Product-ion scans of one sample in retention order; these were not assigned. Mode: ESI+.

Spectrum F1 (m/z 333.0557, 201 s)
86.0779 [0.124] 128.9372 [0.107] 128.9734 [0.169] 130.0481 [0.402] 159.0797 [0.112] 186.9147 [0.099] 255.9557 [0.119] 260.8934 [0.104] 265.0176 [0.127] 280.0845 [0.107] 289.9066 [0.124] 289.9747 [0.099] 313.0545 [0.114] 333.0575 [1.000]

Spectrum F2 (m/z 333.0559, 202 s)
81.0317 [0.067] 130.0474 [0.394] 132.9692 [0.071] 191.0746 [0.080] 198.0677 [0.104] 214.9016 [0.062] 215.0558 [0.059] 228.8786 [0.067] 230.8793 [0.059] 239.0652 [0.071] 239.9925 [0.074] 246.9842 [0.077] 329.9686 [0.073] 333.0565 [1.000]

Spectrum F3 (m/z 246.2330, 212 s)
85.0825 [0.049] 88.0561 [0.141] 95.0691 [0.027] 98.0797 [0.027] 102.0727 [0.078] 106.0685 [0.154] 115.9851 [0.031] 124.0694 [0.031] 151.0586 [0.025] 168.9455 [0.033] 178.9668 [0.027] 228.2199 [0.215] 229.2243 [0.029] 246.2325 [1.000]

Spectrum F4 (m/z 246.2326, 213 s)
88.0555 [0.231] 102.0723 [0.109] 106.0689 [0.153] 110.0533 [0.041] 130.0333 [0.036] 143.0879 [0.030] 147.8873 [0.038] 162.8953 [0.040] 192.0507 [0.038] 202.2061 [0.048] 228.2224 [0.166] 228.8825 [0.032] 244.2141 [0.050] 246.2322 [1.000]

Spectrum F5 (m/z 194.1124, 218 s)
84.0244 [0.076] 84.9389 [0.185] 92.0423 [0.071] 98.9557 [0.131] 107.0307 [0.762] 128.9657 [0.114] 135.0273 [1.000] 136.0296 [0.298] 137.0919 [0.065] 144.9115 [0.076] 151.0726 [0.089] 167.0246 [0.089] 167.9564 [0.134] 192.0933 [0.067]

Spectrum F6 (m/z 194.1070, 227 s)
79.0308 [0.040] 81.0241 [0.045] 84.9395 [0.108] 98.0402 [0.044] 107.0308 [0.435] 109.0658 [0.065] 116.9823 [0.059] 125.0690 [0.063] 133.9116 [0.045] 135.0280 [1.000] 136.0325 [0.257] 150.0275 [0.055] 150.0742 [0.042] 154.0630 [0.048]

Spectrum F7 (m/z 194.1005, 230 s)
76.9105 [0.084] 77.0190 [0.063] 90.8887 [0.090] 96.9779 [0.082] 98.0413 [0.160] 105.0247 [0.060] 106.0042 [0.067] 107.0309 [0.711] 108.0342 [0.106] 132.9990 [0.062] 135.0285 [1.000] 136.0303 [0.060] 163.0254 [0.063] 174.9825 [0.060]

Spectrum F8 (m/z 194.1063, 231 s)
91.0347 [0.075] 98.0295 [0.090] 107.0318 [0.497] 108.0389 [0.081] 125.0505 [0.063] 126.0762 [0.066] 131.9066 [0.075] 135.0286 [1.000] 136.0313 [0.081] 136.9063 [0.074] 138.0392 [0.075] 154.9507 [0.070] 156.9596 [0.065] 194.1055 [0.239]

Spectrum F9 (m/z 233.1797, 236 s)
99.9668 [0.101] 118.8943 [0.105] 119.0674 [0.129] 149.0425 [0.114] 162.9066 [0.099] 171.1061 [0.138] 174.1221 [0.116] 177.0082 [0.105] 201.1143 [0.213] 203.1335 [0.118] 207.1174 [0.105] 217.1468 [1.000] 218.1521 [0.164] 233.1789 [0.972]

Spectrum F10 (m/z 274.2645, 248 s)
84.9414 [0.183] 86.9704 [0.098] 88.0555 [0.169] 102.0749 [0.090] 107.0660 [0.145] 158.0394 [0.088] 164.0709 [0.088] 194.9244 [0.116] 212.0787 [0.088] 225.0352 [0.112] 234.9014 [0.130] 239.8859 [0.090] 247.0487 [0.080] 274.2647 [1.000]

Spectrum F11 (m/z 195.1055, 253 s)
85.9244 [0.042] 91.0374 [0.107] 98.0399 [0.037] 107.0308 [0.537] 108.0061 [0.088] 108.0353 [0.062] 110.0650 [0.043] 129.0555 [0.032] 135.0275 [1.000] 136.0299 [0.042] 136.0678 [0.067] 141.9374 [0.035] 152.0401 [0.045] 188.9027 [0.029]

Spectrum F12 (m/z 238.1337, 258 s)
84.9396 [0.129] 98.9690 [0.080] 102.9547 [0.080] 107.0548 [0.080] 122.0413 [0.091] 136.0974 [0.213] 137.0789 [0.139] 137.1009 [0.101] 139.0558 [0.070] 148.0615 [0.070] 178.1082 [1.000] 179.0983 [0.070] 181.9670 [0.087] 184.8705 [0.080]

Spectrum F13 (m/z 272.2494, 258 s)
86.0397 [0.095] 86.0854 [0.058] 88.0567 [0.328] 100.0577 [0.317] 147.9906 [0.063] 149.9059 [0.055] 158.9197 [0.067] 178.9183 [0.063] 212.2226 [0.118] 231.0036 [0.078] 254.2377 [1.000] 255.2431 [0.094] 256.2589 [0.146] 257.2634 [0.064]

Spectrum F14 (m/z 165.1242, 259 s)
83.0393 [0.110] 84.9403 [1.000] 94.0481 [0.102] 103.0372 [0.299] 107.0318 [0.086] 120.0645 [0.151] 121.0615 [0.098] 123.0345 [0.108] 123.9862 [0.130] 124.0701 [0.139] 130.0619 [0.077] 141.9406 [0.098] 142.0023 [0.081] 146.0826 [0.098]

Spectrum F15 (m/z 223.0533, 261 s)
96.9250 [0.285] 114.9325 [0.311] 132.9179 [0.285] 147.0527 [0.232] 158.9568 [0.311] 163.0248 [0.318] 176.9640 [0.271] 190.9869 [0.934] 191.0604 [0.265] 196.9647 [0.232] 207.0221 [1.000] 208.9992 [0.430] 210.0020 [0.331] 212.9921 [0.258]

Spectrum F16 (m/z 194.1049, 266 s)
77.0194 [0.060] 98.9656 [0.087] 105.0505 [0.136] 107.0315 [1.000] 107.8884 [0.066] 108.0354 [0.074] 114.9545 [0.081] 133.0493 [0.097] 135.0280 [0.667] 136.0292 [0.138] 138.1641 [0.089] 139.0459 [0.072] 144.9993 [0.074] 194.1062 [0.149]

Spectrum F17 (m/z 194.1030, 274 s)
74.9565 [0.050] 79.0341 [0.067] 87.9933 [0.055] 92.0423 [0.073] 105.0522 [0.076] 107.0314 [0.793] 109.0405 [0.053] 135.0272 [1.000] 136.0332 [0.153] 136.1086 [0.070] 176.0585 [0.068] 178.9163 [0.061] 189.0269 [0.076] 194.1052 [0.082]

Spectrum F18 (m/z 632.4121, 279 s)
245.1447 [0.036] 337.2458 [0.036] 355.2572 [1.000] 356.2605 [0.221] 357.2659 [0.040] 373.2675 [0.237] 374.2684 [0.057] 429.2280 [0.026] 431.2743 [0.195] 447.2383 [0.130] 448.2441 [0.041] 465.2481 [0.191] 466.2524 [0.078] 483.2624 [0.050]

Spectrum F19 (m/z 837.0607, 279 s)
355.2569 [0.040] 373.2682 [0.047] 431.2727 [1.000] 432.2764 [0.211] 433.2803 [0.022] 449.2836 [0.062]

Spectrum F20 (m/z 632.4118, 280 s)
245.1418 [0.029] 337.2508 [0.032] 355.2575 [1.000] 356.2611 [0.244] 357.2632 [0.034] 373.2685 [0.247] 374.2725 [0.056] 431.2737 [0.154] 432.2759 [0.036] 447.2385 [0.159] 448.2365 [0.050] 465.2502 [0.225] 466.2517 [0.053] 483.2583 [0.055]

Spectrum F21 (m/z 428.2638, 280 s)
131.0691 [0.026] 147.1018 [0.026] 159.1020 [0.026] 161.1192 [0.026] 213.1525 [0.035] 227.1662 [0.047] 245.1456 [0.042] 319.2367 [0.028] 337.2468 [0.028] 355.2573 [1.000] 356.2590 [0.241] 357.2678 [0.028] 373.2678 [0.041] 411.2171 [0.053]

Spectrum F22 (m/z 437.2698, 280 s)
112.9488 [0.075] 246.1507 [0.080] 355.2557 [1.000] 356.2653 [0.273] 407.1607 [0.206] 409.1781 [0.314] 410.1866 [0.228] 411.1833 [0.072] 427.1924 [0.260] 428.1866 [0.165] 429.2259 [0.108] 433.2877 [0.095] 434.2795 [0.590] 435.2839 [0.093]

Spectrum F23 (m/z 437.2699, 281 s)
145.0837 [0.063] 161.1171 [0.084] 173.1186 [0.106] 245.1519 [0.070] 355.2573 [1.000] 356.2589 [0.107] 389.1378 [0.057] 407.1704 [0.066] 408.1603 [0.064] 409.1757 [0.182] 410.1859 [0.124] 427.1924 [0.311] 428.1836 [0.058] 434.2841 [0.275]

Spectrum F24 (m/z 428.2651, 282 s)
107.0665 [0.030] 119.0692 [0.030] 147.1027 [0.029] 185.1217 [0.033] 213.1517 [0.049] 227.1689 [0.057] 245.1440 [0.035] 259.1595 [0.030] 319.2333 [0.035] 337.2464 [0.043] 355.2568 [1.000] 356.2621 [0.302] 393.2074 [0.035] 411.2179 [0.057]

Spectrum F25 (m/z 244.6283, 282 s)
79.0352 [0.082] 81.0498 [0.186] 91.0352 [0.091] 107.0682 [0.127] 169.0572 [0.082] 170.0650 [0.169] 183.0745 [0.125] 190.0835 [0.079] 197.0944 [0.141] 203.0895 [0.192] 206.1017 [0.303] 215.1077 [0.401] 224.1135 [1.000] 233.1186 [0.423]

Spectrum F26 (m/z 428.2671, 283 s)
147.1026 [0.028] 159.1028 [0.044] 213.1532 [0.036] 227.1317 [0.031] 241.1824 [0.029] 245.1433 [0.060] 247.1595 [0.030] 337.2483 [0.053] 355.2568 [1.000] 356.2608 [0.320] 357.2626 [0.042] 373.2708 [0.046] 374.2695 [0.034] 411.2207 [0.078]

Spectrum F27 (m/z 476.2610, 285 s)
157.0860 [0.143] 185.1222 [0.093] 245.1469 [0.095] 355.2563 [0.907] 356.2615 [0.352] 411.2213 [0.137] 429.2257 [0.365] 432.2773 [0.448] 433.2773 [0.086] 437.2373 [0.081] 447.2335 [0.544] 448.2392 [0.234] 465.2490 [1.000] 466.2533 [0.258]

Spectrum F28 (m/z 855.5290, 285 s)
226.9441 [0.060] 312.1465 [0.054] 356.2580 [0.071] 369.1351 [0.049] 431.2739 [0.109] 432.2858 [0.092] 433.3793 [0.047] 447.2400 [0.237] 448.2403 [0.116] 453.2548 [0.182] 465.2458 [0.488] 466.2550 [0.170] 483.2599 [0.133] 855.5284 [1.000]

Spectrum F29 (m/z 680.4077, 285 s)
355.2571 [1.000] 356.2582 [0.208] 373.2692 [0.268] 374.2791 [0.045] 375.2634 [0.050] 410.2521 [0.070] 428.2709 [0.132] 431.2733 [0.043] 437.2730 [0.062] 448.2496 [0.070] 465.2492 [0.183] 632.4127 [0.062] 633.3851 [0.074] 651.8733 [0.041]

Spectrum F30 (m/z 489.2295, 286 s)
80.9274 [0.282] 259.1686 [0.170] 337.2429 [0.170] 429.2244 [0.342] 431.2720 [0.611] 433.2390 [0.584] 447.2422 [0.879] 449.2769 [0.178] 453.2573 [0.518] 454.2576 [0.174] 455.2575 [0.200] 456.2419 [0.166] 465.2502 [1.000] 466.2509 [0.195]

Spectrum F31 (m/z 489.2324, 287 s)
80.9271 [0.638] 82.9247 [0.421] 211.1384 [0.274] 271.0862 [0.188] 355.2615 [0.227] 393.2126 [0.223] 411.2177 [0.374] 431.2712 [0.871] 447.2417 [0.871] 453.2559 [0.946] 454.2510 [0.240] 465.2471 [1.000] 466.2556 [0.264] 483.2721 [0.232]

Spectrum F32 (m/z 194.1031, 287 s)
91.0366 [0.082] 96.0579 [0.075] 105.0519 [0.100] 107.0317 [0.841] 109.0354 [0.044] 111.0390 [0.079] 135.0281 [1.000] 136.0260 [0.054] 141.1240 [0.071] 194.1025 [0.046]

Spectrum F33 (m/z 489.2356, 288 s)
80.9285 [0.276] 136.0982 [0.133] 213.1567 [0.124] 337.2366 [0.143] 355.2570 [0.119] 429.2325 [0.304] 431.2641 [0.245] 435.2531 [0.220] 447.2388 [0.556] 448.2453 [0.182] 453.2534 [0.484] 454.2653 [0.122] 465.2411 [1.000] 487.2375 [0.138]

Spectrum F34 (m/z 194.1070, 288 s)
79.0343 [0.054] 107.0298 [0.333] 109.0596 [0.036] 119.9443 [0.053] 120.0650 [0.040] 122.9980 [0.047] 124.9576 [0.058] 135.0278 [1.000] 135.1642 [0.033] 136.0336 [0.138] 136.0611 [0.050] 138.9843 [0.067]

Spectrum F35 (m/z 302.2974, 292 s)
88.0564 [0.156] 102.0703 [0.033] 104.0570 [0.031] 105.0511 [0.027] 106.0679 [0.100] 109.0324 [0.034] 123.0733 [0.028] 155.0623 [0.050] 178.0722 [0.029] 243.0612 [0.037] 278.8924 [0.030] 284.2835 [0.201] 285.3010 [0.053] 302.2988 [1.000]

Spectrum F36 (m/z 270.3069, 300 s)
84.9415 [0.107] 85.0770 [0.105] 88.0588 [0.121] 139.0575 [0.130] 158.9159 [0.105] 164.1050 [0.105] 164.9144 [0.079] 186.2086 [0.692] 188.8540 [0.089] 196.9245 [0.086] 203.0056 [0.138] 204.8778 [0.086] 232.1181 [0.107] 270.3081 [1.000]

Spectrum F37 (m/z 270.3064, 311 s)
81.0503 [0.027] 84.0232 [0.023] 84.9382 [0.023] 85.0822 [0.025] 86.0400 [0.028] 102.1115 [0.040] 118.9724 [0.027] 120.0709 [0.026] 179.9513 [0.031] 184.1920 [0.047] 186.2088 [0.413] 187.2136 [0.070] 188.2176 [0.039] 270.3066 [1.000]

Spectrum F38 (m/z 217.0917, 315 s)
80.9314 [0.137] 82.9265 [0.145] 84.9404 [1.000] 97.9705 [0.145] 98.0227 [0.115] 110.9612 [0.189] 115.9406 [0.123] 116.9151 [0.110] 118.0096 [0.110] 132.9165 [0.141] 136.9131 [0.159] 148.9752 [0.106] 178.0226 [0.130] 181.1196 [0.163]

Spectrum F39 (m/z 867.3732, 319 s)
104.0398 [0.029] 159.0615 [0.029] 159.9586 [0.027] 340.1795 [0.027] 368.9128 [0.028] 393.1792 [0.030] 437.1887 [0.067] 453.1639 [1.000] 454.1640 [0.250] 455.1648 [0.128] 456.1600 [0.045] 528.7833 [0.029] 596.8238 [0.031] 713.0298 [0.031]

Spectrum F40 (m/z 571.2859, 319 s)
82.0040 [0.095] 158.9629 [0.075] 237.1006 [0.073] 274.8402 [0.088] 277.0596 [0.092] 334.9172 [0.066] 406.8105 [0.068] 416.7953 [0.110] 434.8958 [0.073] 437.1907 [1.000] 438.2010 [0.379] 495.8760 [0.088] 511.0430 [0.090] 568.5820 [0.081]

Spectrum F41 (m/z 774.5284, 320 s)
80.9286 [0.138] 158.9488 [0.082] 226.9408 [0.126] 241.1805 [0.088] 273.0082 [0.110] 291.0937 [0.084] 304.1309 [0.110] 362.9224 [0.150] 430.9346 [0.084] 434.8699 [0.082] 437.1888 [1.000] 438.1936 [0.334] 575.9171 [0.110] 728.9396 [0.082]

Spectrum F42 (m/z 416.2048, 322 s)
91.0373 [0.100] 95.0661 [0.117] 98.9574 [0.098] 103.0354 [0.183] 107.0686 [0.083] 109.0595 [0.077] 111.0267 [0.090] 119.0698 [1.000] 120.0712 [0.148] 135.0651 [0.294] 205.1098 [0.104] 220.9136 [0.106] 347.0086 [0.085] 413.2679 [0.104]

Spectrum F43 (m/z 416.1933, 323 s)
79.0339 [0.042] 84.9413 [0.041] 91.0373 [0.122] 115.0377 [0.045] 119.0687 [1.000] 120.0705 [0.206] 135.0677 [0.057] 136.0678 [0.038] 204.8921 [0.055] 234.9599 [0.057] 253.9554 [0.058] 288.8610 [0.060] 331.1234 [0.042] 414.2669 [0.038]

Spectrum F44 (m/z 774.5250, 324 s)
134.9109 [0.103] 182.0738 [0.083] 226.9439 [0.217] 294.8827 [0.075] 396.9028 [0.094] 436.8976 [0.078] 437.1884 [1.000] 438.2158 [0.106] 449.0631 [0.081] 511.0556 [0.075] 516.7794 [0.093] 528.9569 [0.076] 588.7563 [0.075] 731.6407 [0.075]

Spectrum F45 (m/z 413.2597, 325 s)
81.0117 [0.047] 91.0346 [0.050] 97.0503 [0.060] 107.0665 [0.145] 115.0126 [0.048] 116.0399 [0.049] 119.0686 [1.000] 135.0625 [0.048] 175.9618 [0.060] 206.9196 [0.055] 257.1434 [0.047] 306.0619 [0.050] 395.3066 [0.060] 413.2602 [0.122]

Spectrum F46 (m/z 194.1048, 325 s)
95.0336 [0.115] 105.0521 [0.143] 107.0335 [0.318] 108.0338 [0.088] 110.0564 [0.088] 135.0283 [1.000] 136.0401 [0.088] 136.0797 [0.078] 144.0151 [0.078] 150.0003 [0.081] 151.0823 [0.078] 177.0537 [0.083] 178.0867 [0.081] 181.1128 [0.113]

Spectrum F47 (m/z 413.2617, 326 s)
81.0129 [0.055] 91.0333 [0.055] 107.0662 [0.054] 118.8770 [0.044] 119.0684 [1.000] 135.0636 [0.160] 143.0177 [0.049] 169.0878 [0.073] 198.8438 [0.054] 249.1291 [0.067] 250.9252 [0.061] 333.8274 [0.055] 384.0979 [0.064] 413.2621 [0.163]

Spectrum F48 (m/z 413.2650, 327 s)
90.9596 [0.104] 91.0370 [0.160] 107.0659 [0.091] 119.0679 [1.000] 120.0707 [0.188] 135.0681 [0.188] 158.9162 [0.093] 163.0992 [0.115] 236.8717 [0.091] 243.1633 [0.089] 292.8892 [0.109] 352.0992 [0.093] 370.9609 [0.098] 413.2619 [0.523]

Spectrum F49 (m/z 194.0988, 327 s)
107.0311 [0.536] 114.9010 [0.055] 118.0213 [0.070] 118.8996 [0.045] 124.9765 [0.096] 135.0275 [1.000] 142.0600 [0.072] 143.9981 [0.089] 152.0707 [0.072] 155.0741 [0.060] 177.0113 [0.060]

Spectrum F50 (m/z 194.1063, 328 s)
93.0153 [0.052] 107.0345 [0.258] 108.0350 [0.054] 134.9914 [0.071] 135.0280 [1.000] 136.0777 [0.079] 150.0864 [0.073] 155.9572 [0.077] 174.0863 [0.069] 176.0738 [0.064] 194.1062 [0.112]

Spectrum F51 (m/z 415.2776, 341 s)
80.9293 [0.026] 119.0679 [0.099] 135.1019 [0.027] 167.0881 [0.023] 169.0702 [0.023] 177.1228 [0.022] 178.9254 [0.028] 201.1503 [0.056] 243.1931 [0.026] 279.8819 [0.024] 357.2694 [0.138] 358.2751 [0.031] 358.6846 [0.022] 415.2790 [1.000]

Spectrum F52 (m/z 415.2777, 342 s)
81.0514 [0.020] 119.0689 [0.025] 147.1004 [0.017] 149.1201 [0.022] 161.1193 [0.020] 175.1331 [0.029] 207.1255 [0.021] 257.2166 [0.019] 261.1727 [0.024] 357.2730 [0.146] 358.2805 [0.048] 395.2156 [0.027] 413.2309 [0.029] 415.2773 [1.000]

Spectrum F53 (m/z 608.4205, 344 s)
195.1245 [0.041] 221.1437 [0.034] 339.2630 [0.048] 357.2730 [1.000] 358.2766 [0.265] 359.2820 [0.044] 412.2668 [0.031] 412.7686 [0.028] 431.2436 [0.157] 432.2526 [0.031] 449.2534 [0.238] 450.2568 [0.074] 467.2649 [0.148] 468.2643 [0.046]

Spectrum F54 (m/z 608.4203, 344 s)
161.1180 [0.028] 221.1415 [0.032] 247.1612 [0.042] 339.2611 [0.037] 357.2724 [1.000] 358.2762 [0.298] 403.2650 [0.043] 412.2723 [0.063] 412.7763 [0.034] 431.2399 [0.156] 449.2552 [0.264] 450.2570 [0.058] 467.2628 [0.129] 468.2684 [0.070]

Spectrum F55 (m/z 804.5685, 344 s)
357.2734 [0.033] 415.2774 [1.000] 416.2809 [0.200] 433.2885 [0.158] 434.2919 [0.033] 608.4198 [0.032] 608.9216 [0.027]

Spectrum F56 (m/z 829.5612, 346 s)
415.2737 [0.061] 416.2763 [0.025] 433.2834 [0.032] 437.1907 [0.306] 437.2592 [1.000] 438.1944 [0.081] 438.2649 [0.358] 439.2654 [0.072] 757.5103 [0.035]

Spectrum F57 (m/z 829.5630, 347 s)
415.2774 [0.112] 416.2810 [0.024] 433.2884 [0.025] 437.1899 [0.297] 437.2588 [1.000] 438.1909 [0.051] 438.2622 [0.353] 439.2672 [0.049] 455.2689 [0.035] 829.5535 [0.082]

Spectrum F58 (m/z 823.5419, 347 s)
415.2779 [0.296] 431.2480 [0.364] 432.2423 [0.122] 437.1884 [0.193] 437.2595 [0.664] 449.2558 [0.622] 450.2604 [0.164] 467.2689 [0.108] 611.4069 [0.085] 619.3857 [0.114] 627.4202 [0.162] 648.9853 [0.077] 775.5444 [0.083] 823.5439 [1.000]

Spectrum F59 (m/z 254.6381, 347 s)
91.0354 [0.192] 95.0660 [0.141] 107.0690 [0.334] 121.0862 [0.139] 137.0398 [0.138] 170.0634 [0.152] 173.1203 [0.159] 175.0975 [0.146] 184.0805 [0.139] 204.0948 [0.169] 207.1093 [0.145] 225.1220 [1.000] 235.0860 [0.159] 240.0866 [0.135]

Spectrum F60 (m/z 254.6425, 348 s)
83.0665 [0.225] 109.0831 [0.213] 134.0357 [0.201] 149.0161 [0.171] 170.0635 [0.372] 178.0816 [0.245] 184.0822 [0.234] 197.0917 [0.295] 207.1113 [0.233] 216.1134 [0.234] 225.1210 [1.000] 234.1266 [0.461] 241.0693 [0.170] 247.0867 [0.229]

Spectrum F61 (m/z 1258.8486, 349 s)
415.2780 [0.031] 473.2376 [1.000] 474.2394 [0.311] 475.2368 [0.459] 476.2396 [0.082] 829.5637 [0.045] 830.5656 [0.024] 865.5425 [0.073] 866.5425 [0.035] 867.5182 [0.040]

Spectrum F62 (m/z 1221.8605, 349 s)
437.2605 [0.741] 438.2640 [0.275] 439.2681 [0.040] 455.2727 [0.026] 823.5436 [0.042] 824.5507 [0.092] 825.5490 [0.155] 826.5534 [0.062] 827.5478 [0.041] 829.5603 [1.000] 830.5635 [0.561] 831.5635 [0.138] 832.5710 [0.048]

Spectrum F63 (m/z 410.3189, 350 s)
81.0499 [0.143] 107.0752 [0.111] 109.0861 [0.129] 145.0887 [0.123] 147.1012 [0.116] 149.1260 [0.102] 159.1004 [0.142] 175.1307 [0.117] 229.1832 [0.117] 247.1687 [0.193] 339.2568 [0.104] 357.2728 [1.000] 358.2759 [0.181] 395.2208 [0.184]

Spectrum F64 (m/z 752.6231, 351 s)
82.0297 [0.080] 183.1411 [0.082] 233.1333 [0.095] 308.0724 [0.076] 310.1394 [0.112] 357.2724 [0.099] 360.3158 [0.922] 361.3197 [0.280] 415.2766 [1.000] 416.2784 [0.286] 433.2967 [0.299] 452.8182 [0.084] 545.2339 [0.099] 735.0548 [0.095]

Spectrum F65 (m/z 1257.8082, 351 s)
415.2825 [0.048] 437.2569 [0.027] 438.2708 [0.029] 473.2362 [1.000] 474.2433 [0.396] 475.2318 [0.280] 476.2429 [0.065] 829.5573 [0.054] 831.5727 [0.022] 852.5549 [0.022] 865.5533 [0.069] 867.5336 [0.034] 1058.7117 [0.020]

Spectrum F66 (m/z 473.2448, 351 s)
80.9306 [0.156] 82.9254 [0.179] 107.0671 [0.118] 395.2198 [0.142] 396.2151 [0.111] 413.2338 [0.183] 415.2802 [1.000] 416.2780 [0.153] 431.2423 [0.475] 432.2511 [0.169] 433.2899 [0.188] 437.2623 [0.301] 438.2599 [0.123] 449.2480 [0.107]

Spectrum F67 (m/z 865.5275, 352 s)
80.9288 [0.113] 191.0886 [0.053] 230.1080 [0.064] 413.2503 [0.054] 416.2787 [0.059] 437.2571 [0.205] 438.2604 [0.082] 451.1906 [0.077] 473.2384 [1.000] 474.2410 [0.324] 475.2366 [0.271] 475.2988 [0.055] 476.2870 [0.064] 825.5471 [0.067]

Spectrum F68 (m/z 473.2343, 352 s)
82.9256 [0.175] 200.9401 [0.209] 266.9354 [0.117] 413.2303 [0.240] 415.2787 [1.000] 416.2805 [0.435] 431.2442 [0.393] 433.2877 [0.219] 437.2628 [0.427] 438.2706 [0.158] 449.2560 [0.624] 450.2627 [0.151] 460.2393 [0.124] 467.2635 [0.233]

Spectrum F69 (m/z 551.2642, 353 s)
140.0559 [0.065] 201.9969 [0.040] 357.2720 [0.056] 374.1740 [0.043] 389.0789 [0.046] 415.2775 [0.062] 431.2487 [0.052] 437.0021 [0.041] 437.2610 [1.000] 438.1696 [0.061] 438.2633 [0.243] 455.2713 [0.064] 505.2445 [0.123] 549.2291 [0.048]

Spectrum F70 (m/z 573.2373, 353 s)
120.0651 [0.070] 240.1729 [0.084] 268.9763 [0.117] 275.1883 [0.098] 343.9612 [0.079] 396.9511 [0.082] 431.2401 [0.124] 437.2005 [0.145] 437.2609 [1.000] 438.2549 [0.213] 443.2419 [0.084] 450.2768 [0.086] 471.2730 [0.091] 542.2357 [0.082]

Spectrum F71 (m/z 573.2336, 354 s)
182.0704 [0.083] 270.1830 [0.131] 350.8894 [0.079] 366.8781 [0.062] 397.2661 [0.072] 437.2565 [1.000] 438.2653 [0.214] 497.2231 [0.062] 505.2468 [0.175] 533.2153 [0.061] 542.2341 [0.093] 543.2269 [0.074] 545.1628 [0.079] 545.1903 [0.070]

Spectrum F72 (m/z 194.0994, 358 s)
84.9371 [0.065] 93.0540 [0.079] 107.0311 [1.000] 135.0274 [0.604] 136.9196 [0.119] 176.0723 [0.092] 177.0553 [0.061]

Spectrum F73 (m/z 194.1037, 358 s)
98.0411 [0.146] 107.0305 [0.391] 108.0490 [0.063] 113.9211 [0.051] 121.0673 [0.058] 135.0280 [1.000] 135.0770 [0.061] 136.0362 [0.061] 140.9370 [0.068] 149.1149 [0.063] 194.1051 [0.080]

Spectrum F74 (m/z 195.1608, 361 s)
86.0801 [0.048] 107.0298 [0.173] 109.0520 [0.036] 135.0276 [1.000] 136.0300 [0.038] 139.0966 [0.128] 147.0889 [0.042] 179.9603 [0.034]

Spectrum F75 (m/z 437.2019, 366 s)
156.9537 [0.857] 174.9624 [1.000] 180.8857 [0.775] 184.8740 [0.490] 201.0777 [0.490] 210.1677 [0.775] 232.8998 [0.653] 251.1259 [0.633] 267.1092 [0.755] 318.8364 [0.633] 323.2678 [0.551] 399.0327 [0.572] 434.2841 [0.816] 435.2228 [0.653]

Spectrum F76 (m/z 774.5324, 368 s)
90.9568 [0.109] 134.9897 [0.102] 155.0672 [0.079] 158.9463 [0.102] 226.9437 [0.148] 263.9201 [0.098] 306.8669 [0.090] 390.8820 [0.076] 436.8044 [0.079] 437.1893 [1.000] 438.1851 [0.295] 550.8580 [0.078] 630.8585 [0.081] 730.0538 [0.076]

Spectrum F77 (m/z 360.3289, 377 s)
90.9569 [1.000] 113.0101 [0.067] 115.0561 [0.069] 117.0374 [0.121] 127.0250 [0.085] 128.9366 [0.071] 167.9792 [0.069] 194.1229 [0.089] 266.8889 [0.067] 269.2339 [0.083] 340.3490 [0.085] 341.3427 [0.079] 358.2892 [0.109] 358.3625 [0.227]

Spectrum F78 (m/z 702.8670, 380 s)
90.9590 [0.136] 128.9380 [0.095] 158.9450 [0.245] 184.8777 [0.106] 226.9395 [1.000] 280.9127 [0.144] 293.0122 [0.136] 294.9414 [0.202] 295.0080 [0.095] 302.8940 [0.095] 362.9232 [0.166] 374.0854 [0.136] 502.8440 [0.112] 512.1946 [0.131]

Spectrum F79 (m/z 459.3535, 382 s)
83.0648 [0.079] 120.9705 [0.067] 128.9372 [0.148] 130.9839 [0.056] 133.9986 [0.060] 184.8790 [0.205] 188.0894 [0.067] 189.0040 [0.088] 220.8458 [0.071] 241.0131 [0.090] 253.8606 [0.060] 445.2943 [0.061] 459.3522 [1.000]

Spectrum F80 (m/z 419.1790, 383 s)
83.0401 [0.088] 107.0667 [0.095] 119.0709 [0.129] 128.9397 [0.093] 129.0349 [0.084] 136.9369 [0.105] 146.9654 [0.100] 203.0325 [0.081] 211.0816 [0.098] 308.0135 [0.086] 321.1371 [0.150] 353.2551 [0.098] 360.2375 [0.095] 419.1785 [1.000]

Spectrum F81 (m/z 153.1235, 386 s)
92.0311 [0.056] 96.0471 [0.048] 96.0593 [0.082] 98.0640 [0.089] 111.0743 [0.102] 153.1242 [1.000]

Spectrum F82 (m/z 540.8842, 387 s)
88.0547 [0.084] 91.0327 [0.059] 128.9385 [0.256] 157.1129 [0.087] 200.9412 [1.000] 201.9400 [0.069] 224.1653 [0.059] 226.9412 [0.056] 256.2554 [0.114] 268.9799 [0.076] 271.9825 [0.055] 274.2650 [0.082] 296.2850 [0.053] 539.3331 [0.066]

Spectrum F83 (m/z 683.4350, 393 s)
148.9178 [0.096] 184.8782 [0.139] 208.0474 [0.079] 226.9424 [0.094] 229.0134 [0.075] 237.0922 [0.113] 252.8585 [0.075] 283.1309 [0.092] 284.8295 [0.075] 330.3254 [0.087] 491.1938 [0.092] 679.8688 [0.075] 680.3828 [0.085] 683.4380 [1.000]

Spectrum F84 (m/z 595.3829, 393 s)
118.9530 [0.069] 184.8746 [0.230] 213.0309 [0.075] 244.9527 [0.075] 318.0177 [0.098] 321.8333 [0.067] 321.8622 [0.071] 409.1035 [0.122] 423.1975 [0.077] 496.2901 [0.102] 501.1204 [0.090] 558.0014 [0.075] 593.4553 [0.069] 595.3838 [1.000]

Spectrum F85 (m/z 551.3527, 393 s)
85.0806 [0.066] 128.9342 [0.058] 141.9475 [0.069] 142.0484 [0.098] 147.1012 [0.069] 184.8826 [0.065] 211.0803 [0.063] 212.0661 [0.082] 216.1041 [0.113] 280.8615 [0.068] 333.1467 [0.065] 437.2658 [0.055] 465.2372 [0.129] 551.3528 [1.000]

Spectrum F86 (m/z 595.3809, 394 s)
122.9625 [0.095] 184.8773 [0.116] 200.9391 [0.148] 252.8677 [0.300] 255.2052 [0.089] 271.8749 [0.089] 312.3164 [0.100] 320.8536 [0.205] 341.2372 [0.095] 352.8192 [0.127] 385.1787 [0.093] 390.8548 [0.098] 592.4127 [0.098] 595.3845 [1.000]

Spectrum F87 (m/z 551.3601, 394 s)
127.0232 [0.105] 184.8742 [0.182] 209.0701 [0.120] 241.0277 [0.095] 260.1962 [0.131] 271.1561 [0.138] 331.1576 [0.100] 345.2335 [0.174] 346.7876 [0.092] 390.9091 [0.095] 437.2501 [0.090] 452.2368 [0.136] 476.2350 [0.100] 551.3568 [1.000]

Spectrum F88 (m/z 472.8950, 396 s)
80.9276 [0.075] 90.9558 [0.100] 128.9374 [0.082] 174.9456 [0.104] 200.9396 [1.000] 236.9507 [0.091] 249.0179 [0.086] 285.2634 [0.073] 291.1466 [0.071] 375.2830 [0.084] 405.1618 [0.078] 427.2767 [0.129] 457.2128 [0.091] 471.3049 [0.140]

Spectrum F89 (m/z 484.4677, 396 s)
102.0724 [0.161] 119.0716 [0.085] 228.2225 [1.000] 246.2336 [0.136] 255.2214 [0.518] 256.2184 [0.085] 256.2531 [0.396] 257.2599 [0.167] 283.2547 [0.817] 284.2552 [0.240] 343.2119 [0.104] 344.2214 [0.096] 437.2538 [0.136] 484.4660 [0.287]

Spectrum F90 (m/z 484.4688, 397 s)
80.9274 [0.135] 85.0833 [0.151] 88.0569 [0.236] 102.0718 [0.250] 200.1862 [0.114] 228.2213 [1.000] 237.0205 [0.095] 246.2325 [0.126] 255.2174 [0.267] 256.2556 [0.402] 257.2570 [0.114] 283.2537 [0.491] 284.2598 [0.200] 484.4680 [0.642]

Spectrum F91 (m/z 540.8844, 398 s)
146.9888 [0.046] 158.9484 [0.047] 186.1129 [0.050] 200.9408 [1.000] 226.9405 [0.101] 250.8734 [0.050] 256.2521 [0.181] 257.2546 [0.059] 268.9349 [0.046] 283.2582 [0.053] 284.2848 [0.131] 311.2841 [0.215] 400.8873 [0.061] 537.3433 [0.048]

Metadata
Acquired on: maXis
Preparation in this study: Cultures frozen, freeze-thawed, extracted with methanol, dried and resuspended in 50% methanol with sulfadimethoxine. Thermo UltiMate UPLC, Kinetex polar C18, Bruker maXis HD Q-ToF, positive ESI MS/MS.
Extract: methanol
Run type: medium control
Method: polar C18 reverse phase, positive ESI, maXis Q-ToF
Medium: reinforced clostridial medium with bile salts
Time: 72 h anaerobic incubation
Strain: Mobiluncus mulieris UPII 28_I
Project: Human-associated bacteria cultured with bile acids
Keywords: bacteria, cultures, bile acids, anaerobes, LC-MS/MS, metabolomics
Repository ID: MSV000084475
